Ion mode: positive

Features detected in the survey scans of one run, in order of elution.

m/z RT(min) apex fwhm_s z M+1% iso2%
556.571 16.01 3.4e1 18 - - -
583.596 16.01 2.9e1 5 - - -
182.193 16.01 2.1e1 5 - - -
275.276 16.02 6.5e1 3 - - -
144.984 16.02 6.2e1 32 - - -
562.530 16.02 5.8e1 36 - - -
397.291 16.02 5.4e1 14 1 28 -
638.655 16.02 4.7e1 3 - - -
603.574 16.02 4.3e1 5 - - -
635.631 16.02 4.2e1 3 - - -
684.640 16.02 3.4e1 7 - - -
310.733 16.02 6.6e1 3 - - -
275.271 16.02 6.2e1 4 - - -
439.264 16.02 4.8e1 4 - - -
312.793 16.02 3.1e1 3 - - -
716.701 16.02 2.9e1 6 - - -
690.686 16.03 4.2e1 16 - - -
539.528 16.03 3.3e1 14 - - -
677.681 16.03 3.2e1 8 - - -
702.699 16.03 3.0e1 7 - - -
901.553 16.04 5.3e1 4 - - -
609.615 16.04 4.7e1 8 - - -
141.984 16.04 3.9e1 9 - - -
413.267 16.04 3.8e1 5 - - -
584.594 16.04 3.6e1 5 - - -
532.484 16.04 3.0e1 14 - - -
611.626 16.04 2.7e1 3 - - -
482.464 16.04 2.2e1 8 - - -
554.559 16.05 6.6e1 11 - - -
664.670 16.05 5.7e1 16 - - -
660.630 16.05 5.1e1 3 - - -
623.627 16.05 4.1e1 18 - - -
603.560 16.05 3.2e1 5 - - -
586.524 16.05 3.0e1 5 - - -
689.669 16.05 3.0e1 7 - - -
158.968 16.05 2.2e1 6 - - -
514.528 16.05 2.2e1 9 - - -
223.991 16.05 2.2e1 9 - - -
726.690 16.05 2.1e1 8 - - -
632.610 16.06 6.7e1 19 - - -
648.645 16.06 6.0e1 4 - - -
510.500 16.06 4.9e1 11 - - -
651.650 16.06 3.1e1 4 - - -
687.645 16.06 2.5e1 9 - - -
215.123 16.06 2.0e1 3 - - -
102.127 16.06 1.9e1 32 - - -
636.632 16.07 7.3e1 3 - - -
524.513 16.07 5.5e1 6 - - -
690.678 16.07 4.6e1 3 - - -
574.533 16.07 4.5e1 26 - - -
537.521 16.07 3.6e1 5 - - -
572.518 16.07 3.3e1 8 - - -
575.522 16.07 3.0e1 5 - - -
535.504 16.07 2.3e1 5 - - -
494.466 16.07 2.3e1 7 - - -
484.492 16.07 2.0e1 4 - - -
656.608 16.08 4.7e1 6 - - -
717.718 16.08 2.6e1 5 - - -
730.709 16.08 2.4e1 7 - - -
767.460 16.08 2.0e1 5 - - -
550.528 16.08 7.1e1 3 - - -
576.548 16.08 6.9e1 14 - - -
568.571 16.08 6.6e1 8 - - -
644.606 16.08 6.0e1 17 1 57 -
602.564 16.08 5.5e1 31 - - -
524.521 16.08 5.1e1 12 - - -
672.645 16.08 3.6e1 8 - - -
546.501 16.08 3.5e1 13 - - -
625.645 16.08 2.9e1 9 - - -
691.664 16.08 2.8e1 4 - - -
494.454 16.08 2.5e1 4 - - -
573.507 16.08 1.9e1 4 - - -
590.564 16.09 6.9e1 35 - - -
596.613 16.09 6.7e1 4 - - -
588.548 16.09 5.5e1 22 - - -
649.652 16.09 4.3e1 6 - - -
665.665 16.09 4.1e1 4 - - -
512.517 16.09 4.0e1 12 - - -
413.274 16.09 3.6e1 3 - - -
628.582 16.09 3.6e1 4 - - -
471.249 16.09 3.5e1 6 - - -
700.662 16.09 3.5e1 9 - - -
498.503 16.09 2.9e1 8 - - -
732.725 16.09 2.6e1 6 - - -
740.708 16.09 1.9e1 3 - - -
646.625 16.10 6.6e1 48 - - -
522.502 16.10 4.3e1 9 1 55 -
640.579 16.10 4.1e1 4 - - -
629.573 16.10 3.5e1 11 - - -
555.563 16.10 2.6e1 8 - - -
507.271 16.10 2.5e1 6 - - -
243.885 16.10 2.5e1 7 - - -
102.129 16.10 2.3e1 14 - - -
685.626 16.10 2.2e1 4 - - -
143.964 16.11 4.1e1 6 - - -
583.593 16.11 3.5e1 14 - - -
555.571 16.11 3.4e1 16 - - -
687.653 16.11 2.7e1 3 - - -
229.139 16.11 2.6e1 5 - - -
734.735 16.11 2.4e1 7 - - -
621.432 16.11 2.3e1 6 - - -
182.960 16.11 2.0e1 4 - - -
610.627 16.12 5.7e1 4 1 44 -
550.537 16.12 5.7e1 5 - - -
616.578 16.12 5.5e1 17 - - -
680.700 16.12 4.2e1 5 - - -
661.644 16.12 3.6e1 10 - - -
586.536 16.12 3.5e1 4 - - -
552.547 16.13 7.9e1 30 - - -
601.431 16.13 5.6e1 4 - - -
591.566 16.13 5.2e1 18 - - -
614.561 16.13 4.5e1 13 - - -
628.574 16.13 4.3e1 18 - - -
633.419 16.13 3.6e1 7 - - -
575.519 16.13 3.1e1 2 - - -
542.561 16.13 2.8e1 5 - - -
563.523 16.13 2.8e1 3 - - -
693.686 16.13 2.5e1 4 - - -
100.011 16.13 2.0e1 6 - - -
535.488 16.13 1.9e1 3 - - -
644.616 16.13 5.0e1 4 - - -
647.631 16.13 3.8e1 4 - - -
618.428 16.13 3.2e1 6 - - -
713.665 16.13 2.8e1 4 - - -
744.738 16.13 2.1e1 6 - - -
927.237 16.13 2.0e1 13 - - -
554.565 16.14 6.6e1 4 - - -
565.553 16.14 4.5e1 5 - - -
593.574 16.14 4.4e1 10 - - -
184.984 16.14 4.2e1 6 - - -
589.546 16.14 4.2e1 17 - - -
688.671 16.14 4.1e1 8 - - -
718.709 16.14 3.1e1 8 - - -
615.394 16.14 2.9e1 6 - - -
265.962 16.14 2.8e1 6 - - -
521.477 16.14 2.2e1 9 - - -
627.549 16.14 2.0e1 8 - - -
525.525 16.14 1.9e1 3 - - -
594.596 16.15 8.9e1 32 - - -
620.605 16.15 8.3e1 15 - - -
600.420 16.15 6.9e1 5 - - -
662.659 16.15 5.7e1 30 - - -
567.572 16.15 4.2e1 5 - - -
565.542 16.15 3.7e1 6 - - -
575.535 16.15 3.2e1 3 - - -
471.246 16.15 2.4e1 6 - - -
113.015 16.15 2.1e1 8 - - -
709.663 16.15 2.1e1 4 - - -
622.625 16.16 8.1e1 27 - - -
590.558 16.16 6.8e1 5 - - -
630.590 16.16 5.3e1 39 - - -
441.305 16.16 4.5e1 29 - - -
649.638 16.16 4.4e1 10 - - -
672.635 16.16 3.8e1 4 - - -
413.277 16.16 3.2e1 4 - - -
600.413 16.17 7.6e1 9 - - -
658.624 16.17 4.6e1 16 - - -
522.506 16.17 4.3e1 3 - - -
665.663 16.17 3.8e1 3 - - -
265.962 16.17 2.8e1 6 - - -
228.194 16.17 2.8e1 3 - - -
182.965 16.17 2.0e1 4 - - -
250.178 16.18 7.0e1 3 - - -
660.640 16.18 5.8e1 13 - - -
301.293 16.18 5.4e1 3 - - -
534.507 16.18 3.4e1 5 - - -
653.660 16.18 3.0e1 4 - - -
551.524 16.18 2.8e1 5 - - -
584.622 16.18 2.1e1 7 - - -
645.618 16.19 3.5e1 3 - - -
553.546 16.19 3.3e1 4 - - -
714.684 16.19 3.0e1 9 1 61 -
661.424 16.19 2.7e1 4 - - -
724.675 16.19 2.4e1 7 - - -
480.446 16.19 2.0e1 3 - - -
607.590 16.19 4.9e1 6 - - -
698.647 16.19 2.8e1 10 - - -
782.572 16.19 2.8e1 8 - - -
584.514 16.19 2.7e1 6 - - -
652.666 16.20 5.5e1 10 - - -
563.529 16.20 4.3e1 4 - - -
534.497 16.20 3.1e1 4 - - -
710.652 16.20 2.0e1 9 - - -
634.625 16.21 7.5e1 34 - - -
568.577 16.21 7.2e1 31 - - -
636.640 16.21 7.0e1 8 - - -
704.703 16.21 4.7e1 8 - - -
538.532 16.22 6.7e1 20 - - -
678.678 16.22 5.3e1 24 - - -
565.557 16.22 4.3e1 3 - - -
569.573 16.22 4.2e1 6 - - -
633.608 16.22 3.9e1 8 - - -
567.418 16.22 3.5e1 4 - - -
689.669 16.22 3.2e1 5 - - -
625.651 16.22 2.9e1 3 - - -
535.494 16.22 2.8e1 9 - - -
728.700 16.22 2.4e1 4 - - -
635.626 16.23 6.2e1 8 - - -
143.960 16.23 3.7e1 12 - - -
780.560 16.23 3.5e1 2 - - -
